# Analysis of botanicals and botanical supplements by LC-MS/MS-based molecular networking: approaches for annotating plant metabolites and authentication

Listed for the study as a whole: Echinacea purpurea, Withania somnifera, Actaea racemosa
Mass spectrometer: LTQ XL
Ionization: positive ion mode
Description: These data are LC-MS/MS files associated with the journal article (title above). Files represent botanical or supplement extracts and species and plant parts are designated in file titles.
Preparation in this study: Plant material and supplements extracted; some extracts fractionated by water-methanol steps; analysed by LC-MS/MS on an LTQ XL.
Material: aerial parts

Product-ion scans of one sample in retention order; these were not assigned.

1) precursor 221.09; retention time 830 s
88.84 | 10 / 101.78 | 6 / 110.83 | 3 / 123.93 | 7
132.90 | 55 / 145.05 | 2 / 145.94 | 2 / 150.99 | 2
155.00 | 47 / 161.01 | 3 / 163.02 | 2 / 165.10 | 2
167.95 | 2 / 175.10 | 5 / 176.90 | 100 / 179.04 | 3
189.96 | 2 / 193.05 | 4 / 203.14 | 12

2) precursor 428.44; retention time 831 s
132.94 | 39 / 146.05 | 7 / 154.90 | 21 / 177.00 | 71
185.04 | 6 / 194.98 | 12 / 199.05 | 88 / 219.22 | 8
220.99 | 73 / 239.18 | 12 / 242.96 | 100 / 265.07 | 32
286.95 | 6 / 309.28 | 7 / 316.19 | 7 / 327.04 | 7
341.01 | 10 / 352.91 | 6 / 353.52 | 8 / 384.24 | 22
397.22 | 9 / 406.00 | 26 / 406.76 | 8 / 410.00 | 18
413.41 | 8 / 416.53 | 8 / 418.84 | 7 / 419.59 | 7

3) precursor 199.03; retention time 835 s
72.83 | 3 / 73.86 | 2 / 79.88 | 8 / 88.89 | 34
101.97 | 26 / 110.79 | 4 / 122.73 | 4 / 123.88 | 41
132.92 | 100 / 138.99 | 5 / 140.93 | 3 / 145.99 | 33
152.96 | 5 / 154.98 | 80 / 156.88 | 4 / 157.88 | 3
167.96 | 29 / 170.94 | 3 / 176.97 | 36 / 178.05 | 6
181.02 | 25 / 199.01 | 4

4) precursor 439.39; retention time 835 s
133.01 | 12 / 143.88 | 13 / 165.88 | 54 / 176.95 | 20
188.09 | 65 / 208.99 | 4 / 210.00 | 100 / 217.06 | 15
221.14 | 6 / 231.92 | 86 / 254.09 | 81 / 261.12 | 6
265.09 | 5 / 266.90 | 8 / 275.10 | 7 / 275.95 | 27
305.17 | 5 / 307.01 | 6 / 309.26 | 8 / 351.26 | 7
379.29 | 5 / 380.79 | 6 / 395.31 | 27 / 403.25 | 8
417.14 | 22 / 417.93 | 4 / 421.20 | 13 / 430.22 | 15

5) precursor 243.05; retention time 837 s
124.82 | 2 / 132.78 | 3 / 154.95 | 21 / 177.00 | 27
182.94 | 2 / 197.04 | 3 / 198.98 | 100 / 201.94 | 4
225.01 | 11

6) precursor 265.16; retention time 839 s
86.89 | 5 / 88.82 | 16 / 117.00 | 7 / 128.96 | 3
131.09 | 3 / 132.91 | 30 / 155.04 | 5 / 161.05 | 5
176.97 | 76 / 178.78 | 6 / 199.07 | 3 / 201.13 | 8
203.13 | 4 / 205.03 | 8 / 207.02 | 10 / 208.98 | 9
212.83 | 8 / 219.03 | 23 / 221.02 | 100 / 223.26 | 8
224.00 | 5 / 229.22 | 7 / 230.89 | 5 / 235.28 | 9
235.96 | 3 / 243.65 | 9 / 247.05 | 49 / 256.23 | 3

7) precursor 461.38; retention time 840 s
132.91 | 12 / 143.97 | 18 / 165.96 | 46 / 176.91 | 24
187.16 | 11 / 188.03 | 62 / 209.98 | 100 / 217.14 | 11
221.11 | 9 / 231.96 | 90 / 232.61 | 8 / 254.04 | 79
261.09 | 9 / 264.97 | 5 / 271.10 | 5 / 275.06 | 8
276.15 | 43 / 278.30 | 5 / 305.19 | 10 / 309.06 | 8
347.21 | 6 / 353.11 | 8 / 417.32 | 27 / 425.27 | 9
439.26 | 23 / 443.21 | 10 / 445.52 | 9 / 452.26 | 9

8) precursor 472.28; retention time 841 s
132.97 | 4 / 154.97 | 13 / 161.09 | 3 / 168.19 | 4
176.93 | 62 / 195.05 | 3 / 199.02 | 87 / 221.01 | 100
239.24 | 11 / 243.07 | 62 / 264.96 | 22 / 286.93 | 5
309.19 | 13 / 310.08 | 3 / 327.55 | 4 / 353.23 | 5
377.71 | 4 / 397.13 | 4 / 414.25 | 4 / 419.05 | 10
428.14 | 20 / 436.32 | 7 / 437.48 | 4 / 444.10 | 4
450.25 | 24 / 454.32 | 7 / 460.91 | 10 / 463.14 | 7

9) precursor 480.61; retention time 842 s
177.00 | 17 / 199.12 | 21 / 207.48 | 7 / 221.04 | 33
229.58 | 6 / 239.16 | 4 / 243.04 | 26 / 251.59 | 10
265.06 | 5 / 273.65 | 5 / 287.10 | 7 / 309.15 | 6
317.67 | 3 / 353.17 | 4 / 361.03 | 3 / 392.22 | 2
397.25 | 5 / 414.84 | 2 / 428.27 | 11 / 436.75 | 4
439.13 | 3 / 450.24 | 10 / 458.60 | 8 / 462.09 | 8
463.10 | 9 / 465.21 | 3 / 472.19 | 100 / 472.94 | 3

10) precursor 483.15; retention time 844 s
144.06 | 7 / 165.98 | 25 / 175.09 | 7 / 177.06 | 29
188.01 | 56 / 209.97 | 72 / 217.05 | 12 / 221.11 | 16
231.17 | 14 / 232.04 | 100 / 254.01 | 81 / 261.17 | 8
276.04 | 40 / 287.36 | 11 / 296.93 | 12 / 301.07 | 10
305.34 | 9 / 349.21 | 7 / 363.32 | 9 / 430.15 | 6
435.39 | 8 / 439.28 | 40 / 452.96 | 7 / 461.28 | 39
465.15 | 19 / 474.30 | 19 / 479.42 | 7 / 483.18 | 8

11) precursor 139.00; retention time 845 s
68.98 | 4 / 78.89 | 5 / 80.85 | 6 / 82.89 | 7
92.97 | 7 / 94.87 | 14 / 96.88 | 49 / 97.80 | 45
110.95 | 40 / 118.00 | 5 / 120.96 | 100 / 138.92 | 39

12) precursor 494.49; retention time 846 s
146.06 | 6 / 155.00 | 14 / 177.02 | 63 / 198.93 | 71
221.12 | 100 / 242.87 | 37 / 264.95 | 62 / 283.23 | 13
286.98 | 9 / 309.01 | 20 / 327.30 | 17 / 353.17 | 16
379.19 | 5 / 397.31 | 15 / 399.15 | 10 / 406.22 | 8
415.35 | 5 / 429.02 | 8 / 438.32 | 7 / 441.21 | 5
446.23 | 5 / 450.24 | 30 / 450.86 | 11 / 453.09 | 6
458.07 | 9 / 472.32 | 43 / 476.19 | 23 / 485.14 | 11

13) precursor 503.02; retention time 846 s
174.91 | 4 / 176.92 | 18 / 198.96 | 22 / 207.52 | 7
221.01 | 18 / 229.39 | 12 / 243.05 | 15 / 251.59 | 12
264.96 | 10 / 273.60 | 10 / 281.07 | 6 / 295.45 | 5
308.30 | 5 / 309.30 | 8 / 323.18 | 5 / 327.19 | 6
353.05 | 13 / 397.05 | 6 / 441.12 | 5 / 450.37 | 10
458.56 | 6 / 459.41 | 8 / 472.32 | 11 / 480.84 | 12
484.50 | 11 / 485.27 | 8 / 494.20 | 100 / 494.93 | 22

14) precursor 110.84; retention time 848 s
54.87 | 2 / 56.89 | 4 / 66.87 | 3 / 68.92 | 39
80.98 | 8 / 82.23 | 13 / 82.89 | 66 / 90.12 | 100
92.99 | 47 / 98.80 | 11 / 111.00 | 63

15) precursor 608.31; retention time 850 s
203.05 | 5 / 217.07 | 13 / 235.17 | 8 / 253.05 | 8
265.09 | 4 / 281.06 | 4 / 285.21 | 13 / 299.13 | 16
313.11 | 14 / 331.10 | 42 / 349.14 | 27 / 373.19 | 10
375.21 | 5 / 391.22 | 7 / 401.28 | 8 / 417.30 | 5
419.16 | 11 / 431.17 | 5 / 435.23 | 7 / 449.22 | 11
467.20 | 38 / 471.19 | 4 / 485.27 | 67 / 503.23 | 38
521.14 | 100 / 572.28 | 7 / 590.28 | 53 / 591.27 | 9

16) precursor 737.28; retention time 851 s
217.14 | 18 / 267.07 | 6 / 485.44 | 2 / 503.14 | 3
521.27 | 19 / 590.34 | 4 / 608.34 | 100 / 719.19 | 7

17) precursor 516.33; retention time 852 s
154.88 | 14 / 168.10 | 6 / 176.98 | 84 / 189.26 | 10
199.13 | 100 / 221.05 | 93 / 239.15 | 10 / 243.05 | 83
265.05 | 62 / 283.14 | 10 / 287.08 | 10 / 309.26 | 20
327.18 | 7 / 353.24 | 18 / 396.98 | 32 / 418.89 | 9
428.38 | 14 / 441.29 | 9 / 462.71 | 8 / 471.14 | 8
472.25 | 76 / 475.05 | 8 / 480.36 | 10 / 485.20 | 12
488.16 | 15 / 494.25 | 17 / 498.29 | 43 / 499.46 | 8

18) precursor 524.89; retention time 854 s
176.93 | 34 / 199.05 | 42 / 207.33 | 12 / 221.17 | 71
229.44 | 18 / 239.13 | 14 / 242.88 | 14 / 251.61 | 28
265.07 | 10 / 284.30 | 11 / 286.83 | 11 / 300.39 | 18
353.21 | 19 / 359.25 | 18 / 397.19 | 10 / 411.28 | 10
419.15 | 18 / 437.12 | 11 / 439.26 | 9 / 463.46 | 22
480.48 | 40 / 492.21 | 32 / 493.54 | 13 / 494.30 | 12
502.64 | 16 / 507.26 | 28 / 516.45 | 100 / 525.29 | 14

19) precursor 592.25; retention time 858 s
253.22 | 3 / 263.06 | 2 / 281.06 | 13 / 299.13 | 13
305.15 | 2 / 384.14 | 7 / 417.30 | 6 / 420.17 | 4
435.26 | 12 / 453.37 | 5 / 471.17 | 29 / 485.16 | 2
490.24 | 19 / 503.29 | 4 / 538.27 | 6 / 556.23 | 75
557.23 | 4 / 574.28 | 100 / 575.21 | 69

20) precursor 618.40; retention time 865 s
197.22 | 5 / 214.21 | 3 / 221.92 | 2 / 232.39 | 2
239.13 | 2 / 251.01 | 5 / 253.17 | 3 / 255.19 | 4
263.19 | 4 / 281.20 | 8 / 299.08 | 3 / 338.87 | 3
366.22 | 2 / 384.39 | 3 / 387.38 | 2 / 394.14 | 5
412.43 | 6 / 438.98 | 2 / 498.34 | 10 / 516.27 | 35
536.44 | 19 / 540.00 | 2 / 554.51 | 11 / 564.46 | 16
572.42 | 15 / 581.84 | 2 / 582.44 | 33 / 600.49 | 100

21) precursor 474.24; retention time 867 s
155.01 | 3 / 172.99 | 2 / 202.21 | 2 / 250.15 | 2
266.24 | 6 / 267.41 | 4 / 268.08 | 6 / 280.10 | 2
282.25 | 2 / 283.12 | 20 / 284.23 | 27 / 301.21 | 5
302.16 | 10 / 307.32 | 3 / 308.30 | 10 / 356.25 | 2
374.26 | 4 / 384.21 | 5 / 392.29 | 3 / 394.20 | 4
402.36 | 24 / 410.26 | 4 / 417.37 | 2 / 420.35 | 52
438.35 | 100 / 447.10 | 2 / 449.95 | 3 / 456.24 | 86

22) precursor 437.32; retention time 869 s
173.01 | 3 / 195.06 | 3 / 205.10 | 3 / 221.23 | 3
223.13 | 3 / 237.34 | 3 / 239.19 | 5 / 247.20 | 26
249.17 | 12 / 265.20 | 36 / 267.17 | 7 / 275.27 | 3
279.26 | 3 / 283.22 | 6 / 289.20 | 3 / 307.18 | 3
347.29 | 4 / 355.25 | 5 / 363.16 | 5 / 373.26 | 3
379.15 | 3 / 383.30 | 11 / 391.22 | 11 / 393.29 | 7
401.28 | 36 / 409.35 | 12 / 419.28 | 100 / 428.26 | 18

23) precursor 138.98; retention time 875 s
79.00 | 2 / 80.92 | 8 / 92.91 | 12 / 94.95 | 13
96.88 | 48 / 97.78 | 24 / 110.91 | 26 / 118.48 | 2
120.93 | 100 / 138.98 | 33

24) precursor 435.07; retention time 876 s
224.37 | 4 / 225.07 | 9 / 265.16 | 5 / 268.90 | 4
287.00 | 7 / 317.22 | 14 / 343.13 | 45 / 361.10 | 75
399.32 | 4 / 417.23 | 100

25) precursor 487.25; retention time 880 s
209.18 | 7 / 221.13 | 4 / 223.09 | 7 / 263.11 | 13
279.40 | 5 / 281.07 | 72 / 297.34 | 9 / 299.27 | 100
307.00 | 10 / 313.21 | 4 / 317.18 | 67 / 323.11 | 5
325.20 | 26 / 329.17 | 4 / 354.96 | 14 / 369.33 | 8
387.15 | 7 / 397.22 | 6 / 399.41 | 5 / 407.30 | 4
409.16 | 11 / 415.18 | 24 / 423.34 | 11 / 425.09 | 7
433.32 | 40 / 441.29 | 5 / 451.30 | 91 / 469.26 | 81

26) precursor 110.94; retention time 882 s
54.94 | 4 / 68.86 | 41 / 80.83 | 4 / 82.90 | 54
90.06 | 100 / 92.99 | 51 / 98.95 | 9 / 110.88 | 58

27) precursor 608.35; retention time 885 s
251.06 | 2 / 261.29 | 5 / 279.18 | 7 / 281.01 | 3
295.11 | 3 / 297.05 | 2 / 313.08 | 10 / 331.28 | 23
415.30 | 2 / 467.22 | 26 / 485.19 | 100 / 503.22 | 15
571.93 | 5 / 572.54 | 3 / 590.32 | 22 / 591.33 | 4
593.82 | 2 / 599.27 | 2

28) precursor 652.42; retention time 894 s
197.10 | 3 / 209.25 | 3 / 251.15 | 8 / 255.22 | 4
256.09 | 4 / 263.31 | 6 / 281.01 | 9 / 368.30 | 3
387.08 | 3 / 446.24 | 4 / 464.22 | 3 / 492.40 | 2
515.12 | 2 / 532.38 | 18 / 550.35 | 70 / 552.52 | 4
570.33 | 19 / 571.93 | 3 / 588.39 | 21 / 594.39 | 2
598.45 | 26 / 606.47 | 8 / 616.37 | 81 / 634.39 | 100
635.31 | 4

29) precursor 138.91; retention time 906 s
68.89 | 8 / 78.88 | 5 / 80.83 | 7 / 92.86 | 15
94.88 | 21 / 96.85 | 49 / 97.78 | 44 / 110.85 | 35
118.11 | 7 / 120.31 | 3 / 120.94 | 100 / 138.92 | 21

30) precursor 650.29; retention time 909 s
203.06 | 2 / 217.07 | 4 / 234.97 | 5 / 253.21 | 2
263.14 | 3 / 281.25 | 2 / 285.17 | 3 / 299.23 | 9
313.11 | 9 / 331.15 | 19 / 349.15 | 13 / 373.18 | 3
375.21 | 2 / 391.18 | 4 / 401.16 | 5 / 419.26 | 5
421.35 | 3 / 435.31 | 3 / 439.27 | 3 / 449.26 | 4
467.20 | 23 / 485.24 | 34 / 503.27 | 18 / 521.24 | 100
590.41 | 17 / 632.23 | 4

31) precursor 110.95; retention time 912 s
54.77 | 14 / 66.87 | 5 / 68.95 | 48 / 81.03 | 5
82.90 | 80 / 89.52 | 72 / 90.33 | 76 / 90.95 | 5
92.98 | 78 / 99.38 | 12 / 110.85 | 100

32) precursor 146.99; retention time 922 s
105.01 | 14 / 105.88 | 100 / 118.94 | 40 / 126.38 | 3
128.88 | 12 / 146.92 | 11

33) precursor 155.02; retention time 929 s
80.92 | 2 / 94.83 | 5 / 96.91 | 5 / 108.88 | 20
110.89 | 5 / 113.11 | 6 / 113.77 | 100 / 118.88 | 3
122.96 | 3 / 126.82 | 5 / 136.92 | 30

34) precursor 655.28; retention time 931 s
202.88 | 3 / 248.97 | 4 / 269.08 | 3 / 294.49 | 8
401.57 | 3 / 426.92 | 6 / 431.02 | 3 / 449.75 | 3
455.38 | 4 / 475.13 | 9 / 493.33 | 24 / 523.30 | 3
526.38 | 6 / 529.39 | 6 / 535.35 | 6 / 563.37 | 5
594.35 | 6 / 595.48 | 5 / 609.28 | 4 / 611.37 | 28
619.57 | 4 / 623.37 | 3 / 627.21 | 6 / 637.28 | 100
638.55 | 5 / 643.24 | 7 / 645.42 | 4 / 655.33 | 97

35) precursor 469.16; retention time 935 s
151.06 | 4 / 174.92 | 4 / 197.20 | 5 / 235.17 | 3
237.23 | 4 / 253.10 | 11 / 255.14 | 4 / 261.20 | 4
263.15 | 30 / 275.18 | 4 / 281.11 | 100 / 283.12 | 4
299.21 | 99 / 301.12 | 18 / 303.23 | 4 / 327.37 | 6
345.18 | 7 / 367.24 | 4 / 379.32 | 3 / 381.27 | 4
387.27 | 7 / 395.22 | 4 / 397.38 | 7 / 405.23 | 4
415.21 | 21 / 425.03 | 12 / 433.19 | 34 / 451.17 | 81

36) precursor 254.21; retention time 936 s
80.74 | 3 / 83.87 | 3 / 94.94 | 12 / 108.98 | 3
111.89 | 100 / 118.77 | 4 / 121.05 | 3 / 133.12 | 8
136.99 | 3 / 141.96 | 3 / 150.91 | 7 / 161.07 | 37
169.02 | 51 / 178.84 | 31 / 196.14 | 14 / 197.02 | 79
198.03 | 6 / 208.01 | 3 / 210.11 | 6 / 212.63 | 10
218.07 | 5 / 224.93 | 3 / 226.01 | 5 / 236.20 | 21
237.28 | 3 / 238.69 | 3 / 245.18 | 7 / 254.13 | 7

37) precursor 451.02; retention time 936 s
243.06 | 2 / 253.24 | 5 / 263.05 | 38 / 265.11 | 3
279.14 | 3 / 281.06 | 100 / 303.12 | 10 / 387.16 | 4
397.25 | 6 / 405.34 | 4 / 415.27 | 25 / 421.26 | 2
432.21 | 3 / 433.25 | 33 / 441.72 | 3

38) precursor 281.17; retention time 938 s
133.02 | 9 / 142.94 | 7 / 151.02 | 13 / 157.02 | 33
171.05 | 9 / 184.97 | 6 / 186.90 | 11 / 193.13 | 13
195.03 | 10 / 196.20 | 13 / 197.03 | 22 / 207.14 | 7
220.22 | 7 / 221.11 | 34 / 224.05 | 9 / 225.20 | 20
234.59 | 10 / 235.26 | 34 / 237.15 | 12 / 239.05 | 19
245.11 | 18 / 248.08 | 7 / 252.31 | 18 / 253.12 | 100
263.12 | 71 / 264.98 | 9 / 266.15 | 8 / 281.14 | 7

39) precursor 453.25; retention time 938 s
197.10 | 3 / 222.91 | 2 / 263.01 | 7 / 264.01 | 3
265.21 | 27 / 267.17 | 3 / 281.10 | 6 / 282.26 | 14
283.19 | 56 / 291.12 | 2 / 299.02 | 3 / 301.16 | 2
304.23 | 2 / 305.04 | 3 / 323.07 | 4 / 339.31 | 2
371.34 | 3 / 391.33 | 3 / 395.26 | 3 / 399.27 | 11
407.23 | 3 / 409.19 | 3 / 417.18 | 32 / 435.19 | 100

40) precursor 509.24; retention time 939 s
269.06 | 5 / 281.15 | 3 / 297.25 | 3 / 337.19 | 4
349.19 | 3 / 353.38 | 6 / 367.06 | 3 / 375.26 | 6
393.07 | 3 / 395.32 | 11 / 403.21 | 8 / 405.21 | 8
409.31 | 3 / 410.66 | 3 / 421.14 | 4 / 429.22 | 6
444.89 | 5 / 447.23 | 4 / 448.73 | 8 / 449.37 | 8
451.04 | 12 / 463.43 | 3 / 465.14 | 9 / 473.26 | 10
491.23 | 100 / 494.16 | 3 / 500.34 | 19 / 509.22 | 3

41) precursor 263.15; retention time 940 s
104.95 | 5 / 120.92 | 9 / 132.94 | 12 / 143.03 | 5
155.00 | 19 / 169.03 | 8 / 171.01 | 12 / 178.99 | 6
191.16 | 6 / 192.99 | 18 / 195.12 | 7 / 203.06 | 5
207.04 | 18 / 208.06 | 5 / 209.14 | 6 / 217.15 | 8
219.02 | 8 / 220.08 | 12 / 221.11 | 100 / 222.02 | 7
229.95 | 5 / 232.98 | 9 / 234.12 | 67 / 235.13 | 97
245.03 | 62 / 248.14 | 95 / 253.86 | 5 / 263.12 | 19

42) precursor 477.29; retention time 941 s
225.14 | 6 / 287.05 | 3 / 317.09 | 9 / 343.19 | 26
359.16 | 3 / 361.09 | 4 / 385.15 | 47 / 403.12 | 6
459.21 | 100 / 460.18 | 2

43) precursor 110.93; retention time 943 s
54.79 | 10 / 68.91 | 48 / 82.91 | 50 / 89.68 | 29
90.34 | 100 / 92.90 | 51 / 99.02 | 8 / 110.89 | 57

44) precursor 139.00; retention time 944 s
68.76 | 6 / 78.90 | 3 / 80.79 | 3 / 92.87 | 11
94.90 | 20 / 96.88 | 65 / 97.85 | 34 / 110.94 | 23
118.41 | 3 / 119.05 | 2 / 120.94 | 100 / 134.65 | 2
138.90 | 15

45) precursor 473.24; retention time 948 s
171.08 | 3 / 193.36 | 3 / 223.07 | 3 / 231.13 | 3
255.34 | 5 / 263.05 | 5 / 265.17 | 8 / 267.11 | 11
283.23 | 33 / 284.99 | 4 / 295.16 | 3 / 301.23 | 19
303.20 | 3 / 307.13 | 7 / 313.33 | 4 / 325.28 | 3
373.22 | 6 / 383.20 | 3 / 391.25 | 3 / 393.24 | 3
401.34 | 13 / 408.99 | 5 / 412.45 | 4 / 419.37 | 52
437.21 | 80 / 439.21 | 3 / 455.24 | 100 / 463.87 | 5

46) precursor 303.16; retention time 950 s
119.94 | 3 / 138.05 | 8 / 229.11 | 3 / 241.15 | 4
242.11 | 14 / 257.10 | 10 / 259.10 | 3 / 260.07 | 4
267.15 | 2 / 274.10 | 10 / 275.17 | 29 / 285.03 | 100
286.12 | 7

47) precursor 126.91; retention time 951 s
56.85 | 4 / 68.94 | 2 / 80.87 | 6 / 82.85 | 4
84.90 | 11 / 98.85 | 10 / 108.94 | 100 / 126.93 | 5

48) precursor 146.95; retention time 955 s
90.95 | 3 / 104.87 | 17 / 105.75 | 100 / 118.95 | 40
128.92 | 15 / 129.75 | 2 / 146.99 | 13

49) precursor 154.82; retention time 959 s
94.09 | 3 / 94.92 | 8 / 96.90 | 5 / 108.86 | 21
110.03 | 2 / 110.94 | 9 / 112.06 | 3 / 113.78 | 100
126.95 | 5 / 134.05 | 4 / 135.87 | 4 / 136.97 | 30

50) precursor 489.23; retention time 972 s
197.13 | 5 / 209.14 | 2 / 211.11 | 6 / 253.13 | 4
255.14 | 2 / 263.21 | 3 / 267.23 | 3 / 273.04 | 4
281.12 | 27 / 283.11 | 2 / 299.11 | 64 / 301.08 | 2
313.31 | 2 / 317.16 | 100 / 323.29 | 2 / 341.19 | 2
399.22 | 4 / 401.21 | 2 / 417.26 | 9 / 435.32 | 12
448.21 | 3 / 453.30 | 25 / 471.22 | 21 / 480.76 | 3

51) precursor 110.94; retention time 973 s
54.79 | 10 / 66.85 | 3 / 68.88 | 50 / 80.95 | 2
82.84 | 39 / 89.67 | 45 / 90.31 | 100 / 92.90 | 51
99.19 | 30 / 110.94 | 54
